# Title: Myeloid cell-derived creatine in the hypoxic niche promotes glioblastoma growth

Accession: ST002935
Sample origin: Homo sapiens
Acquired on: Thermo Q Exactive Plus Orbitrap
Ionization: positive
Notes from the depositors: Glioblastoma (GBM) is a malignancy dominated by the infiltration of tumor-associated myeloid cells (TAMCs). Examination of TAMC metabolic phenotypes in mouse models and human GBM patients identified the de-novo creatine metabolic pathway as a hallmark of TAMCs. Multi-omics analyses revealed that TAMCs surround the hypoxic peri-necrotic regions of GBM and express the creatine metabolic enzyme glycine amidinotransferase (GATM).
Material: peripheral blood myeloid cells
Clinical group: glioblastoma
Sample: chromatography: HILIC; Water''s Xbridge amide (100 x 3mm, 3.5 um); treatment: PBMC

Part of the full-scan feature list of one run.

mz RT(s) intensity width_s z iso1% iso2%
450.3212 353 6.2e4 31 - - -
220.9413 353 4.8e4 86 - - -
212.8390 353 3.7e4 32 - - -
214.8359 353 3.3e4 19 - - -
154.0974 353 3.0e4 18 - - -
265.8196 353 2.2e4 39 - - -
151.0865 353 2.0e4 95 - - -
174.1277 353 2.0e4 39 - - -
183.0244 353 1.9e4 80 - - -
436.3188 353 1.7e4 28 - - -
260.0740 353 1.7e4 8 - - -
223.0525 353 1.6e4 19 - - -
768.5349 353 1.4e4 23 - - -
296.2097 355 1.4e5 10 - - -
265.1789 355 3.9e4 8 - - -
228.2321 355 2.7e4 86 - - -
110.0600 355 2.4e4 12 - - -
322.7138 355 2.3e4 74 - - -
304.7423 355 2.0e4 59 - - -
153.0659 355 2.0e4 26 - - -
138.0661 355 1.8e4 37 - - -
214.9425 355 1.7e4 29 - - -
137.0588 355 1.6e4 91 - - -
546.4006 355 1.5e4 14 - - -
123.0552 357 4.2e5 29 - - -
83.0630 357 1.2e5 20 - - -
196.9522 357 7.7e4 65 - - -
298.2067 357 3.4e4 10 - - -
83.0669 357 3.0e4 41 - - -
790.4673 357 2.2e4 41 - - -
75.0917 357 2.1e4 38 - - -
392.9059 357 1.8e4 20 - - -
457.3034 357 1.5e4 20 - - -
211.9841 357 1.5e4 20 - - -
81.9878 359 3.8e5 187 - - -
300.2776 359 3.7e5 14 2 38 -
599.5479 359 2.0e5 14 1 42 -
80.9931 359 9.9e4 212 - - -
186.8281 359 4.6e4 86 - - -
190.1435 359 4.3e4 14 - - -
638.3289 359 4.2e4 8 - - -
142.1590 359 4.1e4 12 - - -
170.0923 359 3.4e4 39 - - -
116.8908 359 3.0e4 47 - - -
269.2224 359 2.6e4 12 - - -
635.5230 359 2.1e4 8 - - -
445.2326 359 2.1e4 34 - - -
207.0781 359 1.8e4 51 - - -
81.0483 359 1.7e4 14 - - -
166.0546 359 1.7e4 16 - - -
134.0712 359 1.5e4 61 - - -
197.8734 359 1.4e4 16 - - -
223.0582 361 9.2e4 71 - - -
213.9343 361 4.3e4 49 - - -
102.0338 361 1.8e4 30 - - -
230.1862 361 1.6e4 31 - - -
262.2013 363 5.9e4 75 - - -
376.9318 363 2.9e4 72 - - -
302.2435 363 2.2e4 70 - - -
356.6840 363 2.0e4 12 - - -
148.9612 363 1.8e4 10 - - -
139.0501 363 1.7e4 20 - - -
210.8728 363 1.6e4 12 - - -
614.3283 363 1.6e4 12 - - -
167.0927 363 1.6e4 22 - - -
160.1331 365 6.8e4 8 - - -
260.7608 365 3.0e4 74 - - -
150.1277 365 2.7e4 12 - - -
141.1022 365 2.6e4 109 - - -
181.0971 365 2.3e4 57 - - -
83.0400 365 2.2e4 88 - - -
174.8959 365 1.4e4 18 - - -
189.8899 365 1.3e4 18 - - -
218.1750 367 3.4e5 12 - - -
139.0179 367 3.5e4 65 - - -
89.0705 367 2.7e4 14 - - -
318.7191 367 2.5e4 40 - - -
168.0654 367 2.1e4 18 - - -
140.0705 367 1.7e4 8 - - -
83.0873 367 1.7e4 86 - - -
140.0015 369 1.5e5 80 - - -
182.0316 369 1.4e5 82 - - -
126.0549 369 6.3e4 30 - - -
246.7840 369 5.1e4 82 - - -
226.0477 369 2.9e4 75 - - -
137.0709 369 2.8e4 38 - - -
155.1178 369 2.7e4 117 - - -
111.0552 369 2.4e4 65 - - -
122.0712 369 2.4e4 79 - - -
124.0757 369 2.3e4 39 - - -
106.0524 369 2.2e4 26 - - -
376.6774 369 1.5e4 12 - - -
338.6878 369 1.4e4 26 - - -
139.1229 371 2.7e5 10 - - -
239.9769 371 3.4e4 59 - - -
153.1021 371 2.9e4 47 - - -
146.1588 371 2.8e4 12 - - -
151.0865 371 2.6e4 49 - - -
210.1335 371 2.6e4 71 - - -
125.1073 371 2.4e4 65 - - -
